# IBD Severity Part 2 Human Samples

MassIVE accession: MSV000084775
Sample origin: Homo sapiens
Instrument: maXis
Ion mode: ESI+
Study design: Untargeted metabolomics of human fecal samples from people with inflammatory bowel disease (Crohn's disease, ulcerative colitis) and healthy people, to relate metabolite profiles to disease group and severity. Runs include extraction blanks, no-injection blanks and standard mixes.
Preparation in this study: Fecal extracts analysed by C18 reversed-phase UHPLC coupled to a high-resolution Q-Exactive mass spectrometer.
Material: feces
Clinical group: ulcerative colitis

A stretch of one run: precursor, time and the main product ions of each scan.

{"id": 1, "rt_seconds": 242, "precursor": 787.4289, "moz": [89.0587, 133.0847, 134.0890, 175.0912, 177.1108, 219.1204, 221.1375, 239.1452, 261.1297, 265.1626, 287.1456, 292.1714, 305.1534, 327.1982, 331.1682, 349.1807, 375.1996, 393.2095, 419.2278, 437.2364, 463.2558, 481.2598, 525.2848, 569.3090, 613.3416, 657.3651, 740.3710, 740.8621, 776.4344, 776.9428, 777.4479, 777.9354, 784.4208, 784.9336, 785.4305, 787.4301], "y": [4, 10, 1, 1, 3, 1, 2, 1, 1, 1, 1, 1, 1, 1, 1, 2, 1, 2, 1, 3, 1, 1, 2, 2, 1, 1, 1, 1, 5, 4, 2, 1, 17, 13, 10, 100]}

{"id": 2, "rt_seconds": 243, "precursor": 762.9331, "moz": [89.0586, 131.0682, 133.0845, 134.0877, 155.0667, 175.0956, 177.1115, 221.1369, 239.1485, 243.1199, 261.1280, 265.1667, 283.1706, 287.1475, 303.1703, 305.1561, 327.2014, 331.1766, 349.1859, 371.2280, 375.2024, 393.2106, 415.2519, 419.2245, 437.2351, 463.2534, 481.2650, 525.2897, 569.3139, 591.3249, 751.9499, 752.4536, 754.4265, 754.9274, 755.4265, 755.9348], "y": [38, 6, 100, 5, 5, 6, 42, 9, 7, 5, 8, 11, 8, 8, 5, 12, 8, 10, 17, 8, 8, 13, 6, 11, 12, 7, 12, 11, 9, 5, 7, 5, 63, 55, 24, 7]}

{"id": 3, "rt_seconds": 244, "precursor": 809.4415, "moz": [87.0419, 89.0590, 133.0838, 175.1003, 177.1100, 221.1372, 261.1304, 283.1707, 305.1597, 309.1879, 331.1761, 348.1736, 349.1865, 371.2323, 393.2057, 415.2523, 419.2230, 437.2359, 463.2502, 481.2608, 482.2567, 507.2785, 525.2873, 569.3133, 591.3167, 613.3432, 657.3690, 701.3968, 798.4517, 798.9557, 799.4504, 799.9566, 806.4369, 806.9462, 807.4528, 809.4443], "y": [1, 3, 9, 1, 6, 2, 1, 1, 1, 2, 1, 1, 2, 1, 3, 1, 2, 3, 1, 3, 1, 1, 2, 2, 1, 1, 1, 1, 7, 5, 2, 2, 13, 12, 11, 100]}

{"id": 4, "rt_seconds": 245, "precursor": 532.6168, "moz": [87.0421, 89.0588, 99.0438, 133.0847, 144.0750, 166.0885, 177.1105, 180.1011, 217.1035, 261.1297, 287.1481, 305.1574, 349.1816, 393.2090, 394.2100, 437.2357, 481.2596, 482.2634, 521.2535, 525.2874, 526.2906, 530.6105, 530.9448, 532.6161], "y": [1, 5, 1, 7, 1, 1, 2, 1, 2, 2, 1, 2, 3, 2, 1, 6, 5, 2, 1, 4, 1, 33, 27, 100]}

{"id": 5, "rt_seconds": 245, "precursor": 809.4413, "moz": [89.0577, 131.0700, 133.0844, 134.0912, 177.1108, 221.1381, 243.1170, 261.1306, 265.1650, 283.1756, 287.1472, 305.1619, 327.2017, 331.1745, 349.1841, 371.2234, 394.2141, 415.2528, 419.2339, 437.2336, 459.2873, 463.2550, 481.2707, 525.2897, 551.3034, 569.3147, 591.3164, 592.3215, 798.4504, 798.9516, 799.4553, 799.9519, 806.4318, 806.9516, 807.4559, 809.4433], "y": [4, 2, 15, 1, 9, 3, 1, 1, 2, 2, 2, 1, 3, 1, 2, 3, 1, 1, 1, 1, 2, 2, 2, 2, 1, 2, 4, 1, 5, 5, 3, 1, 12, 14, 9, 100]}

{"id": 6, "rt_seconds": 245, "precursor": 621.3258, "moz": [180.0990, 299.1387, 303.1717, 343.1659, 344.1695, 348.2066, 357.1443, 365.1484, 372.1657, 373.1755, 374.1765, 393.9686, 406.2119, 413.9774, 415.9698, 421.2350, 422.2407, 447.2108, 455.9881, 464.2173, 465.2249, 466.2311, 467.2343, 475.9951, 477.9890, 496.2438, 497.2504, 498.2514, 499.2304, 540.0052, 541.0092, 558.0153, 589.3017, 590.3065, 591.3190, 621.3251], "y": [5, 4, 4, 29, 6, 8, 5, 3, 4, 100, 28, 6, 5, 5, 6, 9, 4, 4, 5, 55, 76, 37, 12, 8, 16, 18, 13, 5, 5, 44, 6, 12, 40, 14, 5, 5]}

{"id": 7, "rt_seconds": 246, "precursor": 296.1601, "moz": [96.0793, 106.0633, 110.0586, 111.0627, 124.0741, 125.0813, 126.0875, 132.0807, 136.0741, 164.0696, 165.0749, 180.1003, 211.1226, 212.1280, 225.1369, 226.1409, 239.1532, 265.1326, 269.1277, 270.1342, 271.1433, 282.1352, 283.1424, 284.1481, 285.1581, 286.1608], "y": [9, 4, 27, 4, 100, 49, 9, 3, 8, 20, 2, 7, 11, 3, 6, 3, 2, 3, 4, 5, 8, 3, 10, 4, 35, 6]}

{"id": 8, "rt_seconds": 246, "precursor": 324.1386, "moz": [110.0572, 124.0739, 125.0818, 126.0910, 138.0893, 164.0713, 224.0581, 262.1006, 284.0907, 311.1424], "y": [41, 65, 100, 74, 10, 12, 7, 18, 7, 11]}

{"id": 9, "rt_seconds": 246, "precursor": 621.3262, "moz": [180.1000, 299.1375, 303.1695, 331.9533, 343.1646, 344.1674, 348.2057, 357.1436, 365.1432, 372.1628, 373.1746, 374.1792, 392.1955, 393.9695, 406.2133, 413.9770, 415.9769, 421.2382, 447.2150, 455.9846, 464.2180, 465.2241, 466.2306, 467.2358, 475.9905, 477.9901, 496.2437, 497.2498, 499.2316, 540.0057, 541.0076, 558.0147, 589.3010, 590.3044, 591.3214, 613.3008], "y": [6, 4, 4, 4, 25, 5, 5, 5, 3, 3, 100, 24, 3, 5, 5, 3, 3, 7, 3, 5, 43, 54, 26, 7, 6, 8, 14, 10, 3, 28, 4, 9, 16, 7, 7, 5]}

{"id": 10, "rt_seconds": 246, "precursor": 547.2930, "moz": [87.0434, 89.0580, 133.0840, 144.0748, 166.0871, 177.1105, 217.1022, 243.1202, 261.1290, 287.1479, 303.1672, 305.1574, 343.1647, 349.1829, 393.2078, 394.2099, 437.2344, 438.2329, 481.2627, 482.2650, 492.2530, 514.2680, 525.2877, 526.2887, 528.2087, 536.2767, 545.2853, 545.6207, 547.2912], "y": [2, 7, 8, 2, 2, 3, 1, 1, 1, 1, 1, 2, 1, 2, 4, 1, 5, 1, 6, 1, 1, 1, 5, 1, 2, 1, 35, 28, 100]}

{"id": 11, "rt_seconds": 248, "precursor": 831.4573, "moz": [89.0581, 131.0680, 133.0840, 134.0874, 177.1117, 180.1004, 219.1228, 221.1376, 265.1638, 287.1481, 303.1695, 304.1715, 305.1583, 309.1877, 327.1992, 349.1849, 371.2241, 393.2123, 415.2554, 419.2253, 437.2328, 481.2649, 525.2863, 528.1786, 529.1832, 569.3211, 591.3214, 592.3264, 820.4675, 820.9681, 821.4689, 821.9686, 828.4482, 828.9600, 829.4748, 831.4576], "y": [4, 1, 9, 1, 6, 1, 1, 3, 1, 1, 13, 3, 1, 1, 1, 1, 1, 1, 2, 1, 1, 1, 2, 7, 2, 1, 3, 2, 7, 5, 3, 2, 12, 14, 12, 100]}

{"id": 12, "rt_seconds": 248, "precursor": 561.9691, "moz": [87.0431, 89.0583, 133.0849, 137.0590, 144.0744, 155.0695, 166.0892, 173.0755, 177.1106, 217.1039, 221.1369, 261.1306, 287.1473, 305.1559, 343.1620, 349.1820, 393.2065, 437.2376, 438.2363, 481.2627, 482.2698, 525.2859, 526.2927, 558.2947, 559.9610, 560.2964, 561.9671], "y": [1, 8, 9, 1, 1, 1, 1, 1, 4, 1, 1, 2, 1, 3, 1, 3, 5, 5, 1, 6, 2, 6, 1, 1, 38, 30, 100]}

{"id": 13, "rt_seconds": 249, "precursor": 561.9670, "moz": [87.0443, 89.0587, 99.0432, 133.0848, 144.0753, 155.0683, 166.0884, 177.1103, 217.1015, 221.1409, 261.1292, 287.1457, 305.1566, 349.1829, 393.2090, 394.2081, 437.2352, 438.2392, 481.2632, 482.2625, 525.2864, 526.2963, 559.9619, 560.2950, 561.9672], "y": [2, 8, 1, 9, 2, 1, 2, 4, 2, 1, 2, 1, 3, 4, 4, 1, 4, 1, 5, 1, 4, 1, 32, 25, 100]}

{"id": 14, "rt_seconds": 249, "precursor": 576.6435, "moz": [87.0431, 89.0587, 99.0423, 111.0414, 133.0843, 144.0749, 166.0880, 177.1102, 217.1025, 221.1374, 261.1305, 305.1564, 331.1727, 349.1855, 393.2075, 419.2262, 437.2352, 438.2390, 481.2609, 482.2692, 525.2850, 526.2899, 547.2804, 559.9562, 565.2812, 569.3149, 570.3124, 574.3071, 574.6365, 574.9703, 576.6422], "y": [1, 7, 1, 1, 10, 2, 1, 5, 2, 1, 1, 2, 2, 2, 4, 1, 5, 1, 6, 1, 6, 1, 1, 1, 1, 5, 1, 1, 31, 27, 100]}

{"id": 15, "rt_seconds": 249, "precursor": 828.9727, "moz": [87.0450, 89.0585, 131.0682, 133.0842, 134.0883, 175.0954, 177.1110, 178.1150, 180.0995, 205.1088, 221.1362, 239.1449, 243.1220, 283.1759, 287.1476, 303.1698, 304.1749, 327.1987, 349.1813, 371.2263, 415.2526, 419.2266, 437.2315, 463.2535, 481.2647, 525.2973, 528.1791, 529.1843, 569.3135, 591.3163, 613.3392, 817.9954, 820.4658, 820.9706, 821.4705, 828.9642], "y": [6, 23, 7, 57, 6, 5, 41, 7, 11, 5, 12, 5, 6, 7, 5, 100, 20, 7, 5, 8, 8, 6, 7, 6, 7, 8, 37, 10, 5, 9, 7, 5, 22, 17, 17, 54]}

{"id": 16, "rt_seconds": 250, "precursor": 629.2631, "moz": [124.0722, 180.0999, 207.0535, 251.0803, 277.0972, 298.1593, 303.1712, 343.1687, 344.1715, 365.1454, 377.1388, 381.1145, 383.1194, 387.1288, 399.1213, 400.1264, 401.1366, 448.1770, 454.1746, 467.2352, 480.2122, 504.1836, 506.1962, 507.1952, 508.2025, 524.2084, 525.2080, 569.3044, 591.3157, 605.9925, 606.3246, 613.3021, 622.0247, 623.0326, 626.3331, 629.2632], "y": [9, 36, 8, 7, 14, 8, 15, 33, 25, 12, 8, 33, 8, 10, 50, 34, 16, 8, 7, 20, 8, 7, 92, 41, 10, 22, 11, 11, 16, 17, 24, 10, 10, 12, 16, 100]}

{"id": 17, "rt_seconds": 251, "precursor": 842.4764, "moz": [89.0578, 133.0850, 175.0984, 177.1097, 217.1028, 221.1410, 261.1349, 283.1768, 287.1477, 289.1611, 298.1655, 303.1668, 305.1588, 318.1615, 349.1827, 349.6891, 353.2248, 375.1967, 393.2082, 415.2643, 419.2303, 437.2379, 481.2643, 507.2780, 525.2819, 526.2884, 569.3093, 591.3194, 613.3387, 614.3546, 657.3683, 701.3996, 751.2753, 840.0126, 840.4488, 842.4787], "y": [35, 100, 7, 43, 10, 10, 13, 9, 8, 7, 6, 13, 24, 6, 21, 7, 6, 18, 20, 7, 15, 19, 34, 12, 16, 7, 18, 12, 11, 9, 12, 12, 6, 9, 7, 24]}

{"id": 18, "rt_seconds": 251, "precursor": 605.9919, "moz": [89.0583, 111.0418, 133.0846, 144.0748, 177.1111, 257.1646, 261.1305, 301.1520, 305.1599, 349.1813, 371.2287, 393.2099, 395.2166, 415.2523, 437.2419, 438.2447, 462.2018, 480.2134, 481.2647, 482.2668, 503.2993, 525.2852, 526.2833, 561.9661, 569.3135, 574.6232, 580.8105, 587.2802, 588.2916, 589.3058, 589.6472, 591.3222, 594.6259, 603.9872, 604.3232, 605.9936], "y": [11, 4, 20, 3, 10, 3, 3, 4, 5, 5, 2, 8, 3, 3, 6, 3, 3, 5, 13, 2, 2, 8, 3, 2, 11, 3, 3, 5, 4, 6, 2, 4, 2, 35, 28, 100]}

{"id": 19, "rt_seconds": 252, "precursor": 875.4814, "moz": [87.0446, 89.0575, 133.0842, 134.0873, 177.1111, 178.1185, 221.1392, 243.1204, 265.1626, 303.1710, 305.1836, 309.1899, 327.2027, 331.1711, 349.1564, 353.2150, 371.2297, 393.2091, 415.2549, 416.2537, 419.2237, 437.2348, 459.2780, 507.2746, 525.2952, 569.3218, 613.3458, 639.3546, 864.4914, 864.9990, 865.4969, 872.3883, 872.4745, 872.9832, 873.4984, 875.4833], "y": [2, 6, 12, 2, 7, 2, 3, 2, 2, 2, 1, 1, 2, 1, 1, 1, 3, 2, 2, 1, 1, 3, 1, 1, 2, 1, 2, 1, 5, 9, 3, 1, 10, 14, 11, 100]}

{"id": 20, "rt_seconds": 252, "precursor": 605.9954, "moz": [87.0413, 89.0584, 131.0688, 133.0846, 166.0897, 177.1114, 180.1006, 188.1015, 221.1359, 301.1552, 303.1693, 304.1748, 305.1554, 349.1813, 393.2095, 435.2241, 437.2328, 463.2089, 464.2155, 465.2179, 481.2611, 482.2251, 525.2888, 526.2865, 569.3163, 570.3163, 571.3103, 587.2810, 589.2986, 591.3149, 595.3146, 602.3078, 603.2781, 603.9881, 604.3228, 605.9937], "y": [2, 10, 2, 14, 3, 5, 3, 2, 2, 2, 11, 3, 2, 3, 6, 1, 4, 2, 2, 2, 8, 3, 8, 1, 6, 1, 2, 3, 1, 2, 2, 1, 2, 29, 28, 100]}

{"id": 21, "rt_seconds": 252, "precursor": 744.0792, "moz": [87.0420, 89.0582, 90.0612, 131.0686, 133.0848, 134.0868, 137.0569, 177.1115, 180.0993, 195.1238, 219.1263, 221.1384, 239.1526, 261.1283, 269.1351, 283.1729, 303.1696, 305.1579, 306.1621, 327.1654, 327.2000, 349.1847, 353.2147, 371.2300, 393.2105, 437.2345, 459.2783, 463.2521, 481.2657, 525.2862, 569.3152, 741.0568, 742.0657, 742.3342, 742.4039, 744.0743], "y": [12, 41, 8, 10, 100, 9, 9, 46, 9, 8, 10, 8, 12, 14, 8, 21, 10, 29, 9, 11, 14, 31, 9, 20, 30, 24, 15, 7, 29, 23, 21, 8, 17, 8, 26, 58]}

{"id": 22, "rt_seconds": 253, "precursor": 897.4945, "moz": [89.0583, 131.0692, 133.0846, 156.0729, 157.0856, 177.1118, 221.1368, 243.1210, 265.1637, 283.1741, 303.1693, 304.1711, 309.1966, 327.2065, 349.1805, 393.2175, 437.2374, 459.2804, 551.2946, 553.6992, 561.2358, 569.3064, 590.3040, 591.3106, 592.3223, 657.3574, 803.2833, 816.9449, 886.5077, 887.0070, 887.5054, 894.3968, 894.4905, 895.0140, 895.5174, 897.5001], "y": [5, 3, 15, 3, 3, 14, 4, 3, 7, 7, 3, 5, 3, 4, 4, 3, 5, 5, 3, 3, 3, 4, 3, 8, 6, 3, 3, 3, 9, 6, 4, 3, 7, 7, 13, 100]}

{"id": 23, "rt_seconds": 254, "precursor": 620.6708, "moz": [87.0433, 89.0585, 133.0839, 144.0775, 177.1098, 180.1030, 217.1030, 301.1522, 303.1658, 349.1842, 373.1785, 374.1786, 393.2073, 421.2365, 437.2390, 464.2180, 465.2234, 466.2298, 468.2516, 477.9862, 481.2672, 496.2454, 497.2489, 498.2509, 525.2871, 526.2912, 540.0124, 569.3170, 589.3029, 590.3046, 591.3157, 592.3182, 613.3435, 618.6644, 618.9994, 620.6686], "y": [2, 9, 14, 4, 4, 2, 2, 2, 3, 3, 17, 4, 4, 2, 5, 20, 19, 9, 2, 2, 5, 7, 6, 3, 7, 2, 6, 5, 53, 19, 10, 2, 4, 31, 24, 100]}

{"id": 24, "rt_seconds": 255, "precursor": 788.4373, "moz": [89.0585, 131.0691, 133.0848, 134.0906, 177.1122, 219.1227, 221.1374, 239.1443, 261.1329, 265.1611, 283.1718, 305.1579, 309.1912, 327.2074, 349.1820, 350.1853, 353.2168, 371.2284, 393.2096, 394.2095, 415.2533, 437.2366, 438.2417, 459.2803, 481.2586, 482.2594, 525.2896, 526.2919, 569.3148, 613.3400, 785.0906, 785.4185, 786.1028, 786.4352, 786.7657, 788.4358], "y": [33, 11, 100, 10, 55, 7, 29, 9, 12, 15, 12, 13, 7, 25, 33, 10, 7, 18, 58, 8, 24, 36, 9, 10, 34, 8, 27, 13, 24, 13, 7, 9, 17, 31, 38, 72]}

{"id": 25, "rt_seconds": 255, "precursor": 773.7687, "moz": [89.0584, 133.0845, 175.0960, 177.1110, 217.1049, 219.1190, 221.1366, 239.1469, 255.2082, 283.1738, 303.1687, 305.1561, 327.2049, 331.1751, 349.1820, 353.2146, 371.2242, 375.1970, 393.2063, 415.2526, 419.2240, 434.2211, 437.2370, 466.2350, 481.2570, 525.2903, 526.2908, 569.3187, 570.3168, 613.3412, 614.3351, 770.3882, 771.4168, 771.7578, 772.0863, 773.7594], "y": [51, 100, 10, 56, 13, 9, 40, 17, 15, 21, 21, 13, 20, 8, 29, 10, 23, 10, 56, 31, 12, 9, 50, 9, 19, 24, 9, 20, 12, 20, 15, 12, 41, 9, 21, 43]}

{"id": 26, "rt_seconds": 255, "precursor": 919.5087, "moz": [87.0419, 89.0587, 133.0844, 177.1133, 178.1153, 221.1357, 255.2083, 273.2135, 303.1736, 338.1202, 349.1819, 371.2306, 393.2087, 415.2467, 438.2406, 459.2756, 470.2250, 473.2181, 488.2362, 492.2029, 547.3234, 551.3032, 612.3013, 614.3528, 908.5198, 916.5114, 917.0223, 917.2938, 917.5240, 919.5078], "y": [6, 13, 29, 12, 6, 5, 9, 5, 8, 6, 5, 10, 5, 5, 5, 5, 5, 6, 5, 8, 6, 6, 6, 5, 5, 13, 23, 6, 10, 100]}

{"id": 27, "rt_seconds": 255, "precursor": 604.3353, "moz": [89.0580, 133.0845, 134.0878, 144.0765, 166.0879, 175.0961, 177.1118, 180.1010, 199.0924, 221.1326, 261.1283, 301.1534, 302.1627, 303.1709, 305.1577, 315.1327, 317.1465, 327.1962, 349.1831, 350.1925, 371.2267, 393.2110, 394.2094, 419.2291, 437.2359, 481.2265, 481.2696, 482.2206, 525.2889, 526.2897, 551.3017, 569.3154, 589.3074, 601.2946, 602.3195, 604.3294], "y": [46, 100, 13, 11, 17, 10, 50, 33, 8, 9, 12, 29, 9, 44, 18, 21, 17, 10, 17, 7, 11, 21, 8, 8, 21, 14, 25, 23, 31, 14, 9, 21, 8, 8, 10, 27]}

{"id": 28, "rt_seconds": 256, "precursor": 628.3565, "moz": [87.0419, 89.0585, 133.0845, 144.0766, 175.0952, 177.1107, 180.1000, 221.1359, 229.1541, 300.1694, 301.1546, 303.1689, 327.1668, 328.1696, 349.1825, 371.2254, 393.2097, 399.2408, 437.2360, 438.2401, 481.2596, 525.2848, 569.3126, 613.3379], "y": [4, 18, 31, 3, 2, 13, 3, 2, 18, 8, 4, 4, 100, 11, 3, 2, 3, 4, 4, 2, 6, 7, 4, 2]}

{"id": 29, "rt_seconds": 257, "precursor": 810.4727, "moz": [87.0453, 89.0590, 131.0704, 133.0845, 155.0669, 175.0945, 177.1115, 195.1197, 219.1207, 221.1377, 239.1490, 261.1307, 265.1638, 269.1396, 283.1753, 303.1709, 305.1544, 309.1906, 327.1661, 327.1992, 349.1825, 371.2257, 393.2150, 397.2482, 415.2523, 419.2268, 437.2336, 459.2784, 460.2835, 463.2544, 481.2606, 503.3055, 525.2916, 569.3167, 793.7573, 807.4033], "y": [5, 22, 10, 100, 4, 9, 39, 7, 8, 21, 10, 7, 5, 6, 8, 6, 5, 5, 8, 19, 7, 17, 10, 4, 18, 6, 19, 11, 5, 5, 9, 10, 15, 8, 5, 5]}

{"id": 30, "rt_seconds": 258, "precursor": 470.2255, "moz": [105.0680, 124.0748, 169.0980, 180.1013, 181.1059, 225.1640, 284.1382, 286.1250, 295.1261, 299.1447, 303.1708, 317.1480, 327.1391, 335.2330, 345.1434, 346.1461, 467.2448], "y": [2, 4, 2, 14, 3, 2, 2, 2, 2, 2, 4, 6, 4, 3, 100, 23, 2]}

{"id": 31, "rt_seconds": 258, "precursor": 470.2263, "moz": [162.0870, 166.0512, 180.1005, 266.1155, 267.1111, 284.1288, 317.1483, 327.1360, 345.1435, 346.1474, 347.1543, 468.3118], "y": [2, 2, 10, 2, 2, 2, 5, 4, 100, 26, 3, 3]}

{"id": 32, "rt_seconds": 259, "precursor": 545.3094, "moz": [180.0988, 271.1433, 272.1492, 297.1590, 298.1640, 299.1661, 310.1058, 404.1911, 406.2089, 407.2163, 418.2119, 419.2205, 420.2281, 421.2353, 422.2397, 423.2394, 526.1847, 543.2967, 545.3176], "y": [5, 21, 5, 37, 15, 4, 2, 2, 11, 5, 8, 24, 32, 100, 22, 2, 3, 8, 17]}

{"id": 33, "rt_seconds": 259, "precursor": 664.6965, "moz": [89.0591, 133.0834, 166.0893, 177.1112, 180.1007, 229.1544, 230.1545, 231.1139, 303.1678, 305.1556, 315.1801, 333.1849, 356.1964, 357.1919, 393.2099, 437.2368, 481.2644, 521.2885, 525.2899, 569.3103, 591.3068, 593.3307, 613.3342, 622.0305, 646.3444, 655.8502, 657.3679, 661.3689, 661.6037, 662.2869, 662.3438, 662.6960, 662.8690, 663.0195, 663.1110, 664.6949], "y": [33, 69, 9, 18, 9, 11, 10, 14, 15, 11, 10, 14, 13, 10, 10, 20, 15, 9, 17, 16, 13, 9, 12, 11, 12, 11, 15, 14, 9, 8, 12, 29, 10, 25, 12, 100]}

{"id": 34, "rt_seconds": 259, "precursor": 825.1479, "moz": [89.0586, 131.0695, 133.0851, 175.0949, 177.1104, 180.1017, 182.0855, 221.1386, 239.1497, 283.1711, 301.1519, 303.1704, 305.1580, 327.1666, 327.2020, 331.1789, 349.1822, 353.2127, 371.2248, 393.2095, 394.2195, 415.2522, 437.2333, 459.2810, 481.2587, 489.2679, 503.3036, 504.3088, 524.1621, 525.2930, 547.3312, 569.3171, 577.3273, 591.3608, 613.3369, 807.7550], "y": [26, 18, 100, 24, 66, 12, 7, 20, 9, 22, 11, 16, 14, 12, 20, 7, 10, 11, 24, 11, 9, 25, 12, 20, 11, 8, 12, 11, 9, 16, 10, 10, 9, 7, 8, 8]}

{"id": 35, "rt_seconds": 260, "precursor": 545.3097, "moz": [180.0993, 271.1436, 272.1470, 296.1497, 297.1585, 298.1659, 299.1675, 404.1968, 405.2042, 406.2114, 407.2130, 418.2110, 419.2209, 420.2258, 421.2362, 422.2386, 423.2397, 543.2939, 545.3099], "y": [3, 35, 7, 2, 39, 19, 6, 9, 5, 14, 4, 9, 50, 29, 100, 28, 5, 5, 14]}

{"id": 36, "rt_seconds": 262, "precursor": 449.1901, "moz": [110.0671, 121.1002, 124.0753, 128.0692, 156.0736, 161.1290, 166.0863, 180.1013, 242.1414, 243.1435, 244.1475, 255.2083, 273.1224, 273.2207, 287.1415, 301.1542, 302.1604, 303.1627, 315.1683, 325.1578, 327.1695, 343.1642, 353.1471, 371.1571, 372.1612, 386.1757, 387.1881, 406.3092, 428.3088, 429.3215, 430.3313, 431.1945, 431.3329, 432.3345, 447.2540, 449.1916], "y": [6, 3, 2, 16, 5, 6, 5, 7, 4, 8, 4, 8, 3, 8, 4, 10, 17, 3, 3, 5, 5, 5, 6, 6, 3, 3, 5, 3, 6, 5, 100, 3, 25, 9, 5, 10]}

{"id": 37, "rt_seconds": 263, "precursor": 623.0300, "moz": [125.9893, 180.1008, 290.9361, 331.9523, 351.9590, 353.9581, 393.9700, 395.9637, 413.9773, 415.9743, 455.9859, 457.9909, 475.9922, 477.9884, 478.9889, 540.0059, 541.0071, 558.0150, 559.0269, 623.0324], "y": [4, 9, 4, 12, 7, 4, 18, 4, 13, 11, 16, 6, 13, 36, 4, 100, 14, 34, 4, 100]}

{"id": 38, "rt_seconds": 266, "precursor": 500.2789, "moz": [98.0955, 148.0763, 180.1010, 333.1443, 380.3311, 381.3330, 382.3366, 399.3437, 417.3531, 497.3148, 500.2808], "y": [2, 2, 3, 4, 97, 29, 5, 4, 2, 3, 100]}

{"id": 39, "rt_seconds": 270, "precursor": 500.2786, "moz": [81.0675, 124.0737, 131.0840, 138.0901, 145.1000, 164.0683, 180.0981, 181.1008, 182.0817, 228.9634, 243.1375, 285.1190, 299.1318, 301.1548, 303.1304, 343.1619, 345.1440, 346.1458, 347.1531, 351.1696, 363.1525, 364.1507, 373.1352, 380.3300, 381.3350, 382.3465, 383.3474, 467.2056, 483.2327, 497.2707, 500.2815], "y": [2, 2, 2, 3, 4, 2, 9, 3, 4, 2, 2, 5, 3, 3, 6, 3, 28, 7, 2, 6, 10, 4, 3, 100, 34, 59, 21, 3, 2, 2, 86]}

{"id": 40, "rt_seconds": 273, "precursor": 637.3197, "moz": [133.0909, 148.0766, 162.0916, 164.0722, 166.0852, 180.1008, 181.1022, 206.0773, 273.1575, 275.1363, 301.1528, 303.1691, 304.1736, 305.1556, 329.1490, 330.1548, 331.1554, 333.1238, 333.1771, 343.1667, 344.1738, 345.1426, 347.1593, 348.1598, 396.2041, 398.2070, 429.1707, 430.2015, 468.2523, 469.2538, 496.2154, 498.2229, 516.2329, 517.2288, 621.2881, 634.3229], "y": [4, 5, 6, 6, 7, 100, 13, 5, 5, 5, 18, 29, 10, 5, 16, 5, 4, 5, 7, 14, 13, 5, 35, 8, 6, 7, 4, 6, 11, 7, 6, 8, 4, 5, 6, 5]}
